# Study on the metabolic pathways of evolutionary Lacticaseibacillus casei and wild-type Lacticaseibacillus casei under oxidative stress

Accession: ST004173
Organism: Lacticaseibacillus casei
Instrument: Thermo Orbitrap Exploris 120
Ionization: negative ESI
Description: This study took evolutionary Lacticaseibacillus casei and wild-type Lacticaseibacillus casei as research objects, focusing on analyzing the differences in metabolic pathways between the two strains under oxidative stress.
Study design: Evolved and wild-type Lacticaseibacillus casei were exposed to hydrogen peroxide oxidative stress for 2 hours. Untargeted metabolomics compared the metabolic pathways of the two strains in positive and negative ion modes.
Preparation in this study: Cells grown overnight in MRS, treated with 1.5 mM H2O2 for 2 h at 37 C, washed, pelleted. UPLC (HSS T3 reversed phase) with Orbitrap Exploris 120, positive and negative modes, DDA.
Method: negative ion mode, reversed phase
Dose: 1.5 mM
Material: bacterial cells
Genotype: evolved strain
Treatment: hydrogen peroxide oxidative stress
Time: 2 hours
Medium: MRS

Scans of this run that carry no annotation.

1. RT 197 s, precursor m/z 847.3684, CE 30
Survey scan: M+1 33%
421.173 / 100; 422.176 / 68; 847.373 / 46; 829.354 / 45;
300.131 / 27; 406.173 / 17; 213.124 / 14; 440.185 / 13;
407.175 / 13; 439.183 / 13; 341.185 / 10; 301.134 / 9;
186.089 / 9; 803.372 / 7; 828.355 / 6; 342.187 / 5;
116.072 / 4; 128.036 / 4; 214.128 / 4; 423.178 / 3;
96.009 / 3; 421.098 / 3

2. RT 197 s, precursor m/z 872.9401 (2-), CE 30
1184.571 / 100; 266.115 / 98; 591.782 / 87; 1185.574 / 62;
592.284 / 51; 835.921 / 46; 725.344 / 45; 835.420 / 44;
1240.596 / 44; 201.136 / 42; 599.288 / 35; 440.227 / 29;
725.844 / 29; 619.796 / 28; 169.098 / 28; 1241.599 / 26;
248.104 / 23; 599.789 / 23; 620.295 / 20; 836.419 / 19;
863.935 / 19; 1186.569 / 17; 863.438 / 15; 592.784 / 14;
753.357 / 14; 468.257 / 13; 600.291 / 11; 753.855 / 11;
267.119 / 10; 726.344 / 10; 1242.606 / 10; 864.429 / 10;
627.299 / 8; 1451.685 / 8; 1452.694 / 8; 270.158 / 7

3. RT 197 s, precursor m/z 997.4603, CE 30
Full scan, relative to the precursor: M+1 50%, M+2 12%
818.369 / 100; 438.236 / 34; 788.358 / 33; 979.450 / 14;
800.359 / 8; 819.370 / 6; 495.258 / 5; 949.439 / 5;
515.262 / 3

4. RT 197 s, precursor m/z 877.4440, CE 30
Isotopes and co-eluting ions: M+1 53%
877.442 / 100; 833.416 / 20; 719.374 / 9; 452.215 / 8;
509.237 / 8; 355.162 / 6; 185.093 / 6; 110.025 / 4;
788.395 / 4; 536.285 / 3; 776.396 / 2; 477.247 / 2;
521.274 / 2; 580.310 / 2; 834.420 / 2; 590.295 / 1;
607.322 / 1; 859.434 / 1; 323.172 / 1; 709.352 / 1;
744.370 / 1; 227.115 / 1; 266.115 / 1; 153.067 / 1;
634.320 / 1; 242.114 / 1; 759.381 / 1; 311.173 / 1;
128.036 / 1; 720.374 / 1; 367.198 / 1

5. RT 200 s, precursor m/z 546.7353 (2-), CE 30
238.083 / 100; 692.290 / 69; 418.183 / 53; 227.140 / 44;
466.231 / 44; 709.315 / 42; 128.035 / 40; 127.051 / 36;
354.155 / 31; 255.110 / 30; 482.215 / 26; 348.131 / 20;
224.068 / 19; 482.715 / 17; 418.686 / 17; 195.078 / 15;
484.243 / 14; 710.319 / 14; 546.734 / 14; 837.375 / 14;
237.100 / 13; 384.152 / 12; 612.297 / 12; 517.244 / 11;
354.654 / 11; 693.296 / 11; 126.020 / 10; 595.273 / 9;
538.228 / 9; 515.736 / 9; 130.087 / 8; 366.140 / 8;
467.233 / 8; 838.376 / 7; 723.336 / 7; 297.133 / 7

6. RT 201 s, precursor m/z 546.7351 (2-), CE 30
238.083 / 100; 692.290 / 70; 128.035 / 38; 227.140 / 36;
466.232 / 35; 127.051 / 34; 418.184 / 32; 255.110 / 30;
709.316 / 29; 693.292 / 23; 348.132 / 23; 195.078 / 20;
354.155 / 20; 224.068 / 16; 482.215 / 14; 517.245 / 14;
710.315 / 14; 484.240 / 14; 237.099 / 13; 418.685 / 13;
384.155 / 12; 126.020 / 12; 538.223 / 10; 837.365 / 10;
595.274 / 10; 612.303 / 9; 130.087 / 9; 366.142 / 9;
239.087 / 8; 355.200 / 8; 467.231 / 8; 529.220 / 8;
220.072 / 8; 546.734 / 7; 354.654 / 7; 194.094 / 7

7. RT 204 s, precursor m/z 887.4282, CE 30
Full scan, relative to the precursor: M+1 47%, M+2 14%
887.427 / 100; 687.347 / 16; 575.247 / 13; 110.025 / 6;
258.110 / 5; 646.286 / 4; 375.168 / 3; 441.247 / 3;
703.312 / 3; 370.210 / 3; 200.140 / 2; 462.200 / 2;
405.179 / 1; 423.236 / 1; 449.205 / 1; 869.410 / 1;
498.269 / 1; 388.154 / 1; 503.238 / 1; 688.348 / 1;
257.162 / 1; 645.336 / 1; 798.381 / 1; 240.135 / 1;
446.208 / 1; 576.250 / 1; 127.051 / 1; 628.307 / 1;
145.062 / 1; 311.175 / 1; 186.089 / 1; 774.353 / 1;
499.256 / 1; 128.035 / 1

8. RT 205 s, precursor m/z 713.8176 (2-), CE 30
913.407 / 100; 351.131 / 86; 1265.546 / 61; 914.409 / 42;
333.120 / 42; 528.244 / 39; 1266.546 / 36; 632.269 / 23;
528.745 / 18; 575.248 / 15; 258.110 / 14; 672.265 / 11;
632.771 / 11; 352.133 / 10; 490.211 / 10; 540.223 / 9;
563.764 / 9; 695.344 / 8; 564.263 / 7; 625.284 / 7;
669.317 / 6; 238.084 / 6; 393.180 / 6; 970.424 / 6;
167.046 / 6; 1065.470 / 6; 646.289 / 6; 408.191 / 6;
294.109 / 6; 467.226 / 5; 592.277 / 5; 696.328 / 5;
471.718 / 5; 703.303 / 5; 540.726 / 4; 1057.485 / 4

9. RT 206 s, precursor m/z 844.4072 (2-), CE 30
754.861 / 100; 755.362 / 75; 732.849 / 74; 577.287 / 64;
733.351 / 48; 577.788 / 34; 835.403 / 27; 835.903 / 24;
844.404 / 22; 930.504 / 20; 1013.504 / 20; 160.073 / 14;
480.283 / 13; 241.120 / 13; 452.191 / 11; 733.849 / 11;
724.342 / 10; 1155.578 / 10; 826.337 / 9; 605.797 / 9;
1199.608 / 9; 931.511 / 8; 755.855 / 8; 746.368 / 8;
723.840 / 8; 1098.559 / 8; 1510.731 / 7; 1081.526 / 7;
782.297 / 7; 987.525 / 7; 1014.511 / 7; 1181.596 / 7;
711.838 / 7; 310.115 / 6; 763.874 / 6; 1511.732 / 6

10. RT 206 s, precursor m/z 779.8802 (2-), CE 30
591.782 / 100; 1184.572 / 86; 266.115 / 67; 283.141 / 49;
592.283 / 48; 1240.597 / 46; 1185.573 / 43; 619.795 / 40;
1241.601 / 26; 620.298 / 19; 761.330 / 19; 169.098 / 17;
248.104 / 17; 440.225 / 13; 762.341 / 8; 393.180 / 6;
764.407 / 6; 570.770 / 6; 736.403 / 6; 267.121 / 5;
284.145 / 5; 735.383 / 5; 265.131 / 5; 599.290 / 5;
750.383 / 5; 790.386 / 5; 466.736 / 4; 186.126 / 4;
1142.543 / 4; 270.159 / 4; 725.342 / 4; 731.320 / 4;
743.345 / 4; 155.084 / 4; 592.788 / 3; 600.794 / 3

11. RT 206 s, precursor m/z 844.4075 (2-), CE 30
755.363 / 100; 733.350 / 83; 755.864 / 52; 577.788 / 51;
733.851 / 35; 577.287 / 30; 835.904 / 26; 578.290 / 23;
732.848 / 19; 754.866 / 19; 931.507 / 18; 836.404 / 16;
160.073 / 16; 1014.505 / 16; 930.507 / 14; 734.352 / 13;
756.361 / 12; 480.284 / 10; 1156.581 / 10; 724.846 / 9;
606.302 / 9; 1013.508 / 9; 452.189 / 9; 724.342 / 9;
1511.738 / 8; 1200.605 / 7; 184.073 / 7; 213.125 / 7;
746.857 / 6; 725.351 / 6; 712.345 / 6; 988.524 / 6;
481.287 / 6; 932.506 / 6; 827.375 / 5; 705.397 / 5

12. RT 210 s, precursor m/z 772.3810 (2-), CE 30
754.375 / 100; 577.285 / 65; 772.384 / 64; 732.847 / 55;
537.305 / 46; 733.350 / 40; 755.366 / 38; 754.860 / 36;
577.787 / 29; 737.324 / 26; 467.179 / 24; 468.180 / 21;
763.869 / 17; 741.369 / 16; 753.374 / 16; 930.503 / 15;
763.375 / 14; 195.079 / 13; 480.282 / 13; 605.797 / 12;
1155.576 / 11; 1013.503 / 11; 733.852 / 10; 213.124 / 9;
723.849 / 9; 548.774 / 9; 1181.592 / 9; 352.151 / 8;
167.046 / 8; 310.116 / 8; 1098.570 / 8; 742.398 / 8;
724.344 / 7; 622.315 / 7; 285.194 / 7; 931.502 / 7

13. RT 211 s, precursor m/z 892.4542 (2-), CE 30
915.433 / 100; 851.463 / 64; 883.449 / 36; 916.435 / 35;
883.948 / 30; 833.453 / 28; 852.465 / 21; 452.251 / 16;
892.453 / 13; 834.453 / 11; 299.173 / 6; 873.410 / 5;
663.347 / 5; 622.319 / 5; 884.435 / 5; 898.404 / 5;
874.420 / 4; 380.193 / 4; 469.278 / 4; 665.397 / 4;
933.449 / 3

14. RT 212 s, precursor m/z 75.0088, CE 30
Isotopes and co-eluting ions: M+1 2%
75.009 / 100; 72.993 / 2

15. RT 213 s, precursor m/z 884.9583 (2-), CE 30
899.438 / 100; 851.463 / 65; 900.441 / 47; 875.451 / 35;
833.453 / 32; 875.951 / 30; 852.466 / 29; 452.251 / 20;
876.451 / 17; 834.456 / 14; 901.443 / 12; 884.953 / 8;
299.173 / 8; 853.473 / 6; 606.328 / 6; 663.346 / 6;
867.432 / 6; 185.093 / 6; 882.410 / 5; 380.194 / 5;
857.419 / 4; 469.282 / 4; 607.327 / 4; 453.257 / 4;
866.420 / 3; 917.448 / 3; 665.397 / 3; 815.443 / 3;
551.285 / 3; 835.460 / 3

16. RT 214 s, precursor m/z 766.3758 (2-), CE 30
766.376 / 100; 186.089 / 58; 1418.726 / 28; 1201.620 / 23;
693.855 / 20; 664.316 / 18; 1419.721 / 17; 523.748 / 16;
694.356 / 16; 713.857 / 14; 257.125 / 14; 1202.627 / 13;
664.822 / 11; 600.305 / 11; 1388.720 / 10; 751.364 / 9;
637.313 / 8; 714.354 / 8; 1389.710 / 8; 606.803 / 7;
748.363 / 7; 742.364 / 7; 751.866 / 7; 1048.521 / 7;
1183.618 / 7; 1231.634 / 7; 736.354 / 7; 600.805 / 6;
757.368 / 6; 651.313 / 6; 1214.616 / 6; 524.251 / 6;
1401.708 / 5; 933.486 / 5; 1184.602 / 5; 637.820 / 5

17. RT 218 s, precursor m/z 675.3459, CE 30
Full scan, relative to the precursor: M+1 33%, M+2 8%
128.035 / 100; 78.959 / 52; 96.009 / 38; 114.057 / 35;
226.947 / 35; 513.314 / 32; 113.125 / 29

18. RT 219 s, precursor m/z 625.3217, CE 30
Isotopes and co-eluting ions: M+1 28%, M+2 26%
477.235 / 100; 128.036 / 83; 607.339 / 71; 227.142 / 55;
241.120 / 33; 127.052 / 33; 581.314 / 31; 199.072 / 30;
78.959 / 27; 585.745 / 26; 226.122 / 25; 585.625 / 24

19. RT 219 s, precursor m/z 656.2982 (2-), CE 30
1105.545 / 100; 1106.547 / 49; 552.269 / 25; 633.295 / 23;
973.501 / 20; 633.796 / 13; 161.046 / 13; 1267.595 / 12;
552.771 / 11; 1087.534 / 9; 974.509 / 7; 221.067 / 7;
1268.597 / 6; 227.104 / 5; 620.220 / 5; 1088.537 / 5;
220.110 / 4; 179.056 / 4; 1107.549 / 4; 263.077 / 4;
159.030 / 3

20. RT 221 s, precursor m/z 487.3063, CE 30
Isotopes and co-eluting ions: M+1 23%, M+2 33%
487.308 / 100; 128.036 / 35; 127.052 / 23; 452.209 / 22;
451.330 / 21; 226.963 / 18; 226.936 / 18; 241.121 / 18;
180.103 / 16; 156.067 / 12; 398.839 / 10; 96.008 / 9;
56.013 / 9

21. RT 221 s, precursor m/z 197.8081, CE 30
197.808 / 100; 162.839 / 77; 160.842 / 30

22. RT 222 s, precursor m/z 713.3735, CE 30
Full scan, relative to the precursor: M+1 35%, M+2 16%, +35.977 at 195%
593.331 / 100; 534.293 / 20; 551.320 / 14; 324.193 / 9;
623.341 / 9; 550.325 / 8; 575.319 / 7; 520.313 / 7;
594.334 / 7; 517.268 / 6; 713.366 / 3

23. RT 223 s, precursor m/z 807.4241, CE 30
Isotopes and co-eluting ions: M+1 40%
772.422 / 100; 226.949 / 92; 771.334 / 74; 89.025 / 71;
128.035 / 57; 96.969 / 35; 107.998 / 34; 320.052 / 33;
266.115 / 32; 94.099 / 26

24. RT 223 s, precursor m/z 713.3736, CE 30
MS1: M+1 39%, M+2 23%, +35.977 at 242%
594.334 / 100; 593.331 / 24; 535.296 / 15; 552.322 / 13;
551.325 / 10; 624.341 / 10; 534.294 / 9; 576.323 / 8;
324.193 / 7; 518.264 / 6; 521.318 / 5; 595.335 / 5;
128.035 / 4; 325.197 / 4; 520.308 / 3; 533.310 / 3

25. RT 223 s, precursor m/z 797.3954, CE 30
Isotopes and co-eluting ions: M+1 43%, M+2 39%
128.035 / 100; 797.400 / 84; 114.056 / 69; 592.290 / 54;
520.258 / 51; 753.363 / 48; 406.664 / 42; 88.945 / 40

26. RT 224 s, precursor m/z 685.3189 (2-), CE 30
227.140 / 100; 570.304 / 28; 324.156 / 22; 649.319 / 17;
526.314 / 16; 228.144 / 12; 602.273 / 10; 153.031 / 8;
617.279 / 8; 571.309 / 8; 1235.566 / 7; 602.773 / 7;
631.308 / 7; 650.321 / 7; 1205.567 / 6; 183.150 / 6;
1236.559 / 6; 611.274 / 6; 525.210 / 6; 1206.555 / 5;
555.219 / 5; 421.173 / 5; 438.238 / 4; 617.784 / 4;
977.400 / 4; 232.110 / 4; 377.195 / 4; 168.031 / 4;
611.784 / 4; 573.235 / 4; 1007.417 / 3; 721.322 / 3;
666.349 / 3; 325.162 / 3; 527.319 / 3; 640.331 / 3

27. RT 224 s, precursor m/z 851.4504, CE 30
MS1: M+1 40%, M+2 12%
89.024 / 100; 688.425 / 99; 226.961 / 63; 689.424 / 55;
226.938 / 55; 805.303 / 41; 334.167 / 32

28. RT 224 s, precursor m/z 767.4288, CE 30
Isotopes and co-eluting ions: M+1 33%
128.035 / 100; 227.141 / 91; 226.948 / 60; 127.051 / 55;
96.970 / 51; 324.160 / 49; 522.300 / 41; 649.320 / 40;
706.357 / 39; 333.127 / 37; 725.875 / 35; 668.141 / 34;
116.892 / 34; 107.888 / 33; 733.023 / 33

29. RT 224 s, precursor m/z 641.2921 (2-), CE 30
552.268 / 100; 973.500 / 80; 552.769 / 54; 974.505 / 36;
1237.588 / 27; 1238.593 / 14; 486.246 / 7; 597.317 / 6;
241.119 / 6; 553.273 / 5; 221.067 / 5; 179.056 / 4;
618.284 / 3

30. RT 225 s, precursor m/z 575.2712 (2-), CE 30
943.491 / 100; 944.493 / 40; 527.226 / 35; 471.241 / 20;
552.266 / 17; 1105.547 / 16; 811.446 / 12; 1106.544 / 11;
371.136 / 11; 471.744 / 11; 161.046 / 10; 557.234 / 8;
925.478 / 7; 552.771 / 7; 131.036 / 6; 575.276 / 5;
812.452 / 5; 159.031 / 3; 926.477 / 3
